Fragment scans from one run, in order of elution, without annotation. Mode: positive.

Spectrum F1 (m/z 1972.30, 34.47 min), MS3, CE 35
1642.066 (8)
1761.994 (30)
1840.096 (28)
1851.656 (40)
1854.544 (41)
1858.944 (23)
1864.848 (11)
1872.262 (25)
1889.912 (9)
1890.850 (12)
1892.722 (29)
1904.128 (12)
1905.281 (23)
1906.116 (9)
1906.838 (9)
1915.857 (45)
1919.262 (100)
1928.832 (8)
1934.193 (8)
1935.297 (8)
1936.730 (17)
1942.220 (33)
1943.775 (91)
1946.276 (61)
1947.218 (11)
1949.044 (8)
1949.797 (21)
1951.340 (25)
1955.614 (51)
1957.490 (24)
1958.157 (74)
1959.043 (83)
1961.021 (25)
1963.802 (10)
1968.249 (25)
1970.104 (25)

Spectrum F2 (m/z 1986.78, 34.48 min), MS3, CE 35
1738.477 (6)
1862.013 (11)
1879.572 (25)
1891.319 (20)
1899.045 (14)
1906.082 (19)
1911.614 (13)
1915.143 (7)
1918.262 (18)
1924.153 (24)
1926.071 (15)
1930.486 (37)
1931.231 (6)
1933.841 (8)
1935.130 (16)
1936.969 (36)
1947.176 (20)
1948.126 (11)
1950.334 (41)
1951.045 (7)
1956.558 (21)
1958.192 (100)
1959.890 (24)
1962.740 (29)
1969.081 (10)
1970.193 (20)
1971.220 (7)
1972.012 (8)
1974.392 (57)
1975.314 (77)
1976.297 (10)
1978.921 (25)
1980.593 (64)
1983.392 (19)
1984.274 (10)
1985.279 (24)

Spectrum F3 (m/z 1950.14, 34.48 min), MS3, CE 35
1687.858 (8)
1699.856 (10)
1797.366 (11)
1805.877 (12)
1807.994 (12)
1811.091 (40)
1835.763 (13)
1837.738 (8)
1852.331 (9)
1857.618 (17)
1865.214 (32)
1873.688 (12)
1885.244 (12)
1887.469 (26)
1888.080 (13)
1889.144 (10)
1893.600 (9)
1896.653 (10)
1897.657 (60)
1901.816 (18)
1908.884 (29)
1911.135 (35)
1912.381 (12)
1915.074 (10)
1918.266 (100)
1919.587 (9)
1922.277 (61)
1927.627 (10)
1929.602 (31)
1930.443 (12)
1935.064 (10)
1938.333 (74)
1938.951 (25)
1942.674 (89)
1943.552 (49)
1946.488 (12)

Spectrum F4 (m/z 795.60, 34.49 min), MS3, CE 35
636.771 (4)
663.435 (2)
702.190 (16)
714.224 (7)
717.174 (7)
725.120 (41)
728.496 (17)
732.479 (35)
733.969 (24)
736.921 (17)
740.064 (18)
741.390 (100)
742.626 (5)
750.187 (9)
764.100 (16)
770.196 (14)
772.786 (29)
774.426 (17)
782.066 (68)
783.128 (3)

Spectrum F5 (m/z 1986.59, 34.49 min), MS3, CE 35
1769.985 (14)
1844.421 (5)
1851.536 (5)
1900.027 (6)
1905.008 (6)
1912.891 (33)
1916.412 (12)
1917.568 (7)
1923.104 (10)
1924.154 (7)
1928.622 (5)
1935.556 (6)
1939.698 (8)
1941.010 (41)
1944.148 (9)
1948.447 (20)
1952.801 (11)
1954.143 (6)
1956.376 (38)
1957.641 (20)
1961.259 (21)
1963.822 (6)
1965.080 (15)
1967.144 (6)
1968.180 (6)
1969.604 (10)
1970.823 (11)
1971.602 (5)
1972.535 (16)
1973.384 (100)
1974.551 (27)
1977.021 (41)
1978.096 (62)
1979.553 (13)
1980.462 (46)
1983.215 (25)

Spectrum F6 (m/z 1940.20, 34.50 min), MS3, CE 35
1756.589 (8)
1777.549 (27)
1795.562 (16)
1800.033 (35)
1824.629 (14)
1825.784 (9)
1836.699 (98)
1843.601 (12)
1845.617 (9)
1857.652 (13)
1876.532 (34)
1877.531 (10)
1880.704 (15)
1886.185 (100)
1891.462 (9)
1892.279 (10)
1893.596 (62)
1896.912 (15)
1898.247 (61)
1899.205 (12)
1900.948 (70)
1902.495 (51)
1905.264 (8)
1907.904 (67)
1909.297 (29)
1914.750 (36)
1919.291 (23)
1921.636 (8)
1922.927 (10)
1924.781 (7)
1927.808 (7)
1931.357 (58)
1932.582 (9)
1933.761 (32)
1937.135 (16)
1938.500 (26)

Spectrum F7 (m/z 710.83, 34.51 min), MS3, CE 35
583.116 (52)
584.623 (17)
650.976 (44)
654.197 (41)
656.493 (20)
660.332 (17)
661.837 (29)
663.683 (58)
667.502 (53)
671.181 (100)
675.304 (21)
688.960 (23)
690.601 (51)
696.678 (57)
697.789 (22)
707.221 (3)

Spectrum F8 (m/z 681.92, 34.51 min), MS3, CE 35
263.228 (23)
329.856 (9)
488.544 (68)
546.878 (6)
605.404 (54)
632.888 (51)
642.291 (40)
644.278 (9)
645.473 (15)
649.929 (13)
663.832 (66)
665.138 (10)
666.768 (34)
667.391 (100)
669.189 (54)

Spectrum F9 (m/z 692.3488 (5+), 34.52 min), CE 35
645.928 (26)
656.189 (14)
660.382 (16)
674.726 (27)
678.597 (28)
681.927 (51)
732.613 (19)
738.363 (15)
741.642 (13)
746.090 (25)
777.529 (13)
782.102 (55)
786.452 (55)
791.012 (100)
795.513 (86)
800.027 (57)
811.476 (15)
815.986 (15)
820.524 (19)
824.973 (14)
1885.324 (15)
1921.961 (22)
1923.420 (33)
1936.088 (23)
1940.904 (15)
1942.673 (17)
1949.803 (21)
1958.783 (23)
1970.541 (13)
1975.803 (14)
1981.987 (13)
1984.310 (69)
1990.184 (14)
1994.049 (27)
1995.826 (18)
1997.019 (25)

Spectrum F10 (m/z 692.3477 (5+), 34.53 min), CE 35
643.466 (17)
645.564 (14)
649.317 (44)
652.607 (26)
660.258 (28)
674.459 (17)
676.019 (25)
678.419 (49)
681.987 (40)
732.441 (27)
741.484 (44)
746.119 (25)
767.556 (16)
781.924 (38)
786.579 (55)
790.952 (100)
795.549 (95)
800.023 (51)
811.605 (15)
816.051 (22)
1879.533 (36)
1906.739 (26)
1917.175 (35)
1936.206 (17)
1946.748 (64)
1948.680 (21)
1953.477 (21)
1965.299 (29)
1978.802 (23)
1983.107 (39)
1985.094 (63)
1987.552 (35)
1988.609 (15)
1995.002 (32)
1996.477 (22)
1997.344 (45)

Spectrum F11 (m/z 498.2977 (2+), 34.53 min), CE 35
244.163 (48)
245.198 (5)
416.749 (2)
425.415 (8)
440.252 (13)
480.553 (3)
489.412 (100)
490.024 (34)
491.084 (3)
539.457 (5)
540.474 (3)
553.343 (2)
556.375 (10)
557.460 (3)
734.612 (9)
735.534 (42)
736.466 (13)
752.521 (76)
753.450 (31)
754.414 (3)

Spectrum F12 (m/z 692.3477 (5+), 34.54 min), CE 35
263.199 (18)
646.025 (21)
649.574 (29)
659.955 (13)
672.307 (14)
674.713 (17)
675.933 (18)
678.223 (74)
682.022 (44)
725.440 (14)
732.521 (33)
733.670 (14)
741.573 (39)
746.001 (45)
777.551 (15)
778.497 (13)
782.046 (33)
786.872 (32)
791.241 (61)
795.180 (25)
795.792 (88)
800.153 (58)
815.964 (17)
820.484 (22)
825.048 (22)
1849.205 (26)
1883.556 (18)
1928.897 (21)
1956.969 (60)
1961.173 (100)
1969.327 (23)
1977.992 (33)
1982.971 (15)
1992.110 (21)
1995.829 (14)
1997.951 (41)

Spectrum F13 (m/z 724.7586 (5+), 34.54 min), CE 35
619.341 (12)
668.623 (12)
672.100 (12)
674.667 (9)
675.844 (16)
678.328 (34)
681.819 (61)
706.908 (16)
709.708 (9)
710.707 (51)
777.375 (13)
782.066 (23)
786.488 (22)
822.390 (12)
827.001 (31)
831.580 (31)
836.045 (33)
840.408 (24)
847.458 (10)
852.207 (15)
856.323 (23)
860.966 (12)
865.167 (11)
1939.071 (12)
1950.412 (21)
1952.672 (19)
1963.649 (31)
1966.133 (16)
1978.849 (11)
1984.987 (30)
1986.977 (10)
1987.883 (32)
1989.660 (70)
1993.765 (100)
1994.679 (10)
1995.847 (12)

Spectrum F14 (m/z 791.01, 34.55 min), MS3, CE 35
286.155 (3)
365.242 (3)
617.414 (5)
658.565 (8)
705.530 (20)
710.071 (11)
711.505 (13)
712.935 (39)
714.602 (20)
720.673 (3)
725.139 (9)
728.252 (43)
732.609 (100)
734.381 (25)
737.322 (39)
741.566 (69)
742.251 (7)
746.140 (38)
747.515 (32)
753.345 (15)
761.239 (20)
768.435 (25)
773.186 (18)
774.603 (52)
777.581 (83)

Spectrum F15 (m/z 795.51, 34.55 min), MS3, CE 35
546.004 (7)
698.367 (10)
707.443 (23)
714.700 (4)
717.450 (13)
720.650 (3)
721.840 (11)
724.874 (21)
725.692 (3)
728.282 (8)
732.694 (24)
734.069 (16)
736.976 (10)
738.533 (26)
741.307 (33)
742.858 (3)
746.231 (34)
750.743 (12)
756.460 (14)
758.882 (10)
760.853 (17)
769.857 (24)
773.073 (19)
774.167 (24)
774.827 (14)
777.557 (27)
781.956 (100)
784.610 (4)

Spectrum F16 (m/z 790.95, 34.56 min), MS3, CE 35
682.820 (5)
708.207 (17)
714.527 (3)
717.782 (7)
719.135 (3)
723.293 (13)
725.154 (39)
728.122 (21)
729.370 (8)
730.107 (8)
731.215 (10)
732.509 (100)
733.834 (44)
736.782 (14)
741.455 (68)
742.593 (7)
745.920 (25)
749.720 (9)
750.827 (9)
755.350 (19)
756.577 (14)
768.699 (17)
771.270 (23)
772.643 (18)
775.394 (16)
777.519 (91)

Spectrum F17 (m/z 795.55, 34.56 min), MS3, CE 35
585.612 (24)
708.314 (17)
709.957 (19)
717.183 (23)
720.814 (4)
721.499 (16)
725.088 (62)
732.397 (100)
733.851 (32)
734.703 (5)
738.205 (14)
738.933 (30)
741.467 (96)
746.237 (28)
750.137 (14)
755.321 (37)
768.224 (14)
777.299 (34)
778.209 (2)
781.947 (70)

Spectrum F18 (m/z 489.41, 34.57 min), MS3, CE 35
147.050 (5)
227.179 (7)
244.222 (100)
245.262 (5)
318.462 (3)
343.399 (3)
366.670 (10)
367.350 (5)
402.648 (6)
407.313 (10)
416.334 (14)
416.950 (7)
425.365 (14)
431.118 (7)
440.424 (22)
441.479 (5)
467.093 (4)
476.393 (3)
480.845 (20)
481.687 (4)

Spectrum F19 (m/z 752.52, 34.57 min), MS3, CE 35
504.363 (3)
522.216 (6)
523.416 (4)
537.493 (5)
538.483 (2)
540.547 (5)
717.504 (5)
734.557 (75)
735.466 (100)

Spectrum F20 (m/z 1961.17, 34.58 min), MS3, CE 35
1751.510 (4)
1774.934 (11)
1811.871 (9)
1843.720 (4)
1853.764 (4)
1863.116 (100)
1866.852 (4)
1869.350 (4)
1874.733 (10)
1884.596 (9)
1887.506 (7)
1891.563 (6)
1894.536 (42)
1910.608 (16)
1912.402 (21)
1915.053 (7)
1916.627 (28)
1918.386 (8)
1919.546 (28)
1922.483 (4)
1928.665 (24)
1932.418 (3)
1933.620 (38)
1935.005 (3)
1936.140 (11)
1941.471 (4)
1942.711 (57)
1944.792 (23)
1948.894 (8)
1949.606 (8)
1950.618 (8)
1951.362 (5)
1953.690 (3)
1955.223 (3)
1956.145 (3)
1958.113 (4)

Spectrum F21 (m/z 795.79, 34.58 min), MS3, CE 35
381.799 (3)
705.533 (21)
714.745 (13)
720.271 (6)
725.044 (48)
732.656 (100)
734.120 (39)
735.556 (55)
736.921 (28)
739.792 (9)
741.348 (38)
746.200 (82)
750.537 (10)
754.900 (49)
756.239 (17)
756.862 (33)
765.469 (64)
774.609 (86)
777.874 (13)
779.306 (36)
782.149 (93)
782.951 (2)

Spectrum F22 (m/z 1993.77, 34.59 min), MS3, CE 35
1837.638 (11)
1864.985 (2)
1868.747 (2)
1886.155 (4)
1914.837 (8)
1917.965 (3)
1920.644 (2)
1923.847 (15)
1926.221 (7)
1928.197 (13)
1936.837 (6)
1938.122 (21)
1940.340 (14)
1945.167 (3)
1954.600 (3)
1957.254 (12)
1959.585 (8)
1960.814 (2)
1963.056 (4)
1966.338 (6)
1969.144 (4)
1970.246 (13)
1971.528 (3)
1972.554 (6)
1973.553 (3)
1975.509 (13)
1977.952 (3)
1979.135 (6)
1980.793 (4)
1982.378 (4)
1983.569 (3)
1986.806 (3)
1988.756 (100)
1989.500 (5)
1990.458 (8)
1991.683 (6)

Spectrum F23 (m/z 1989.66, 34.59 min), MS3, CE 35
1821.022 (27)
1829.406 (9)
1854.442 (9)
1879.437 (26)
1885.078 (30)
1891.498 (16)
1892.588 (13)
1896.000 (37)
1901.402 (8)
1911.641 (12)
1913.542 (26)
1920.152 (55)
1923.552 (42)
1929.242 (13)
1930.502 (9)
1937.541 (15)
1938.819 (24)
1941.707 (9)
1942.859 (54)
1944.179 (88)
1944.841 (9)
1952.070 (33)
1953.516 (29)
1955.636 (32)
1958.144 (48)
1962.083 (25)
1965.436 (25)
1967.587 (100)
1971.696 (14)
1974.248 (38)
1975.044 (24)
1980.583 (46)
1981.989 (49)
1984.062 (35)
1985.747 (81)
1987.220 (58)

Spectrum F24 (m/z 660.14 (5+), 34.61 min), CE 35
263.115 (13)
616.988 (12)
620.310 (10)
627.350 (12)
628.442 (6)
639.897 (7)
643.417 (10)
645.962 (10)
649.346 (26)
678.291 (7)
697.992 (18)
705.485 (55)
714.535 (10)
722.782 (6)
733.661 (7)
738.583 (6)
741.434 (25)
745.950 (33)
750.423 (59)
754.968 (100)
759.489 (95)
1878.615 (18)
1919.227 (13)
1922.380 (8)
1926.528 (27)
1942.821 (7)
1948.422 (31)
1960.778 (23)
1963.267 (28)
1970.878 (9)
1978.580 (7)
1982.603 (13)
1983.502 (17)
1986.327 (12)
1998.580 (20)
1999.587 (8)

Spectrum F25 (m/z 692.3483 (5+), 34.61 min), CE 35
645.740 (6)
649.449 (14)
652.965 (7)
660.210 (6)
672.272 (6)
674.849 (6)
678.329 (20)
681.854 (13)
682.538 (6)
734.025 (6)
741.573 (8)
746.175 (7)
750.344 (5)
774.407 (5)
777.569 (8)
781.931 (7)
786.578 (10)
790.955 (23)
795.587 (26)
800.061 (9)
815.973 (8)
820.454 (5)
1882.583 (14)
1893.225 (6)
1933.942 (5)
1937.120 (13)
1949.844 (8)
1952.080 (14)
1961.398 (15)
1966.146 (5)
1968.872 (17)
1972.752 (14)
1984.058 (5)
1986.191 (100)
1993.817 (23)
1997.840 (7)

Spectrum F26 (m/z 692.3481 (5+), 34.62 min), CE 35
263.141 (11)
638.527 (12)
645.714 (21)
649.386 (16)
660.100 (15)
672.368 (10)
674.671 (23)
675.812 (19)
678.198 (41)
681.945 (40)
732.336 (13)
736.949 (10)
738.480 (9)
745.910 (20)
781.979 (27)
786.462 (30)
790.930 (40)
795.525 (40)
799.976 (20)
811.505 (18)
816.039 (17)
820.436 (17)
824.985 (18)
1877.821 (19)
1884.637 (12)
1938.684 (100)
1952.617 (18)
1959.207 (10)
1987.575 (10)
1988.250 (13)
1989.968 (12)
1991.894 (93)
1994.211 (14)
1996.783 (33)
1998.184 (17)
1999.926 (44)

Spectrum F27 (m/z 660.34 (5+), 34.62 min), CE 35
263.182 (11)
623.775 (14)
627.211 (12)
643.645 (10)
645.893 (13)
649.486 (18)
698.151 (11)
701.005 (6)
705.510 (46)
714.065 (7)
718.700 (8)
725.106 (6)
734.175 (10)
741.424 (13)
746.063 (32)
750.471 (41)
755.021 (100)
759.539 (75)
1913.592 (6)
1915.255 (7)
1927.481 (37)
1940.056 (14)
1942.971 (21)
1944.055 (19)
1951.802 (10)
1953.313 (7)
1966.619 (6)
1970.799 (19)
1978.620 (62)
1980.348 (6)
1981.048 (10)
1983.141 (7)
1994.473 (13)
1997.720 (14)
1998.600 (8)
1999.894 (17)

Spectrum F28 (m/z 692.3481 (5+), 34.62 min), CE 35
643.698 (17)
645.657 (17)
646.359 (22)
649.491 (48)
652.748 (23)
674.837 (30)
678.404 (47)
681.917 (57)
741.564 (32)
746.080 (32)
781.953 (19)
786.573 (41)
790.982 (60)
795.514 (54)
800.146 (53)
811.494 (23)
816.202 (24)
820.603 (18)
1910.821 (20)
1946.249 (29)
1950.318 (17)
1960.678 (31)
1964.812 (19)
1967.139 (54)
1970.842 (33)
1972.100 (100)
1975.270 (29)
1976.183 (65)
1978.255 (23)
1980.795 (18)
1982.268 (30)
1986.861 (37)
1991.092 (20)
1995.480 (43)
1996.306 (32)
1998.377 (38)

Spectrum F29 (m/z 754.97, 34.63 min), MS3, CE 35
644.524 (5)
666.372 (4)
671.047 (3)
678.553 (11)
684.570 (2)
690.889 (3)
693.390 (7)
697.855 (47)
698.467 (4)
700.841 (4)
701.652 (2)
703.503 (3)
705.503 (100)
706.398 (4)
709.130 (4)
709.971 (3)
714.276 (8)
717.400 (4)
718.447 (2)
720.871 (2)
723.416 (5)
724.986 (12)
730.473 (2)
732.434 (18)
734.106 (27)
737.135 (8)
738.699 (9)
741.590 (59)
743.124 (3)

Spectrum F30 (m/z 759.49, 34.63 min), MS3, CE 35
321.350 (2)
661.831 (4)
674.125 (9)
676.812 (7)
678.543 (21)
681.372 (3)
693.095 (6)
697.374 (10)
698.148 (18)
701.115 (9)
705.433 (100)
707.702 (2)
709.588 (7)
717.617 (5)
718.936 (4)
725.063 (2)
726.479 (8)
727.252 (6)
728.487 (10)
733.871 (2)
736.803 (19)
738.398 (9)
741.762 (10)
745.878 (41)
746.614 (4)
747.857 (4)

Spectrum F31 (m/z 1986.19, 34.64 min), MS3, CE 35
1850.154 (4)
1858.077 (4)
1873.948 (9)
1883.605 (7)
1889.236 (12)
1895.223 (4)
1897.063 (4)
1899.849 (6)
1907.086 (25)
1909.103 (6)
1915.392 (13)
1916.267 (7)
1917.548 (4)
1922.276 (61)
1927.634 (4)
1937.294 (14)
1939.445 (36)
1940.554 (6)
1941.237 (4)
1944.446 (43)
1947.921 (23)
1950.091 (8)
1951.509 (33)
1955.892 (6)
1956.781 (15)
1962.289 (69)
1963.382 (7)
1964.760 (17)
1970.875 (47)
1972.603 (100)
1974.545 (17)
1978.872 (6)
1979.610 (11)
1981.259 (5)
1983.653 (38)
1984.611 (16)

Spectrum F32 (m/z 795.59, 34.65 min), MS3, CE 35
282.971 (5)
371.539 (13)
479.909 (2)
668.862 (12)
704.168 (26)
708.622 (18)
714.283 (15)
717.938 (32)
724.835 (33)
732.449 (8)
737.048 (16)
741.329 (100)
746.184 (23)
746.828 (6)
747.612 (5)
750.861 (35)
761.133 (28)
766.059 (2)
770.464 (27)
774.738 (10)
781.979 (52)
783.269 (12)

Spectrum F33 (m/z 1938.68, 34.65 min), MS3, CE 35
1831.196 (7)
1831.810 (3)
1849.064 (6)
1856.783 (3)
1858.587 (4)
1873.696 (7)
1875.934 (4)
1879.898 (5)
1888.193 (4)
1889.819 (4)
1897.854 (2)
1899.762 (5)
1901.246 (10)
1906.415 (8)
1909.499 (2)
1915.502 (18)
1916.761 (2)
1917.973 (11)
1920.483 (4)
1922.200 (5)
1924.436 (4)
1925.491 (5)
1927.089 (27)
1928.113 (3)
1929.965 (100)
1931.142 (34)
1932.198 (4)
1935.030 (9)
1935.787 (7)

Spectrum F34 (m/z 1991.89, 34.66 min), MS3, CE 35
1831.295 (14)
1875.219 (8)
1893.742 (10)
1900.397 (92)
1906.281 (10)
1910.843 (11)
1919.419 (76)
1925.041 (37)
1925.860 (9)
1927.349 (16)
1930.974 (44)
1937.009 (12)
1941.437 (15)
1943.721 (10)
1945.385 (100)
1946.656 (15)
1950.646 (10)
1952.661 (38)
1953.784 (24)
1955.138 (20)
1956.266 (10)
1958.049 (9)
1960.032 (27)
1960.989 (26)
1966.241 (17)
1968.306 (11)
1969.762 (13)
1971.581 (35)
1977.788 (11)
1978.696 (15)
1979.536 (15)
1980.847 (37)
1982.095 (32)
1984.154 (18)
1984.941 (14)
1990.384 (23)

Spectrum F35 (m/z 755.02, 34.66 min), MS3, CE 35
445.072 (3)
668.709 (9)
673.492 (12)
674.288 (7)
678.420 (30)
692.435 (2)
693.470 (11)
694.248 (10)
694.905 (2)
697.416 (20)
698.137 (54)
699.255 (3)
700.920 (16)
702.493 (13)
704.224 (4)
705.442 (100)
706.197 (8)
708.662 (12)
710.373 (3)
713.324 (2)
714.594 (9)
715.821 (4)
719.584 (3)
720.315 (31)
724.019 (2)
724.773 (6)
728.584 (4)
729.480 (16)
731.155 (5)
733.962 (24)
734.852 (4)
736.805 (6)
737.594 (15)
738.836 (5)
741.475 (93)
742.237 (4)

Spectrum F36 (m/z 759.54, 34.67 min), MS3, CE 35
647.172 (7)
671.778 (3)
681.599 (17)
696.585 (10)
697.961 (28)
701.250 (10)
702.143 (10)
705.568 (100)
707.040 (5)
708.063 (6)
714.418 (19)
715.219 (6)
720.665 (6)
724.904 (5)
729.635 (6)
732.821 (4)
734.710 (5)
737.112 (6)
738.479 (10)
741.475 (48)
742.173 (4)
746.048 (23)

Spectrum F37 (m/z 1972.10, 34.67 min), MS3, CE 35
1841.533 (14)
1850.158 (22)
1853.167 (9)
1859.466 (6)
1868.436 (7)
1886.913 (41)
1887.911 (8)
1898.212 (9)
1899.568 (7)
1911.250 (13)
1912.148 (5)
1913.985 (7)
1917.677 (9)
1924.390 (16)
1925.506 (10)
1926.599 (6)
1928.822 (5)
1934.646 (5)
1935.308 (11)
1936.457 (100)
1937.195 (11)
1939.518 (6)
1942.910 (18)
1945.606 (7)
1946.960 (26)
1951.574 (13)
1952.673 (7)
1954.395 (85)
1955.514 (20)
1956.967 (16)
1961.924 (9)
1966.360 (15)
1968.001 (12)
1968.797 (8)
1970.122 (32)
1972.114 (20)

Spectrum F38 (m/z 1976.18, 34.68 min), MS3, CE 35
1691.466 (10)
1744.942 (8)
1827.805 (19)
1849.789 (24)
1855.513 (12)
1864.714 (8)
1881.846 (5)
1894.629 (13)
1906.089 (18)
1909.306 (19)
1912.178 (5)
1914.864 (5)
1917.482 (18)
1918.643 (8)
1925.102 (13)
1925.780 (7)
1929.833 (60)
1930.889 (10)
1932.956 (42)
1933.655 (6)
1935.198 (9)
1936.409 (12)
1938.978 (95)
1942.813 (22)
1944.397 (7)
1947.874 (22)
1948.928 (7)
1951.064 (25)
1954.191 (12)
1960.610 (18)
1965.791 (19)
1966.584 (18)
1968.026 (100)
1969.665 (7)
1970.412 (13)
1971.137 (64)

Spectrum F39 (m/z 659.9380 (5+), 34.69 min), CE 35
263.220 (13)
616.603 (20)
617.398 (22)
620.170 (13)
623.719 (18)
627.268 (14)
642.193 (14)
643.432 (20)
645.822 (25)
649.497 (33)
678.622 (10)
698.183 (33)
700.691 (11)
705.547 (61)
709.775 (11)
722.715 (12)
741.574 (24)
745.942 (40)
750.428 (61)
755.063 (89)
759.517 (100)
771.018 (13)
775.530 (15)
1929.269 (12)
1941.968 (12)
1949.081 (42)
1965.411 (16)
1966.378 (13)
1968.294 (14)
1969.041 (21)
1975.488 (13)
1979.509 (18)
1986.636 (41)
1990.217 (10)
1995.191 (32)
1996.979 (26)

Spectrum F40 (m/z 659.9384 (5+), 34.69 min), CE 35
263.224 (8)
617.160 (7)
623.696 (8)
627.036 (6)
639.957 (7)
643.453 (8)
645.962 (18)
649.520 (23)
678.317 (6)
698.162 (8)
705.473 (35)
710.009 (6)
737.096 (6)
741.532 (13)
746.176 (24)
750.543 (30)
755.009 (80)
759.495 (50)
775.394 (9)
779.680 (6)
780.443 (5)
784.232 (6)
1911.079 (8)
1927.268 (10)
1936.276 (18)
1943.097 (6)
1959.825 (13)
1964.054 (6)
1973.598 (10)
1981.629 (8)
1984.757 (33)
1986.239 (54)
1987.628 (9)
1988.398 (7)
1993.599 (100)
1997.874 (9)

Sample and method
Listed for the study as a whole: food metagenome, blank sample
Mass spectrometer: LTQ-FT (Thermo Fisher Scientific)
Run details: organism: food metagenome; food: Lactic acid bacteria beverages
Dataset: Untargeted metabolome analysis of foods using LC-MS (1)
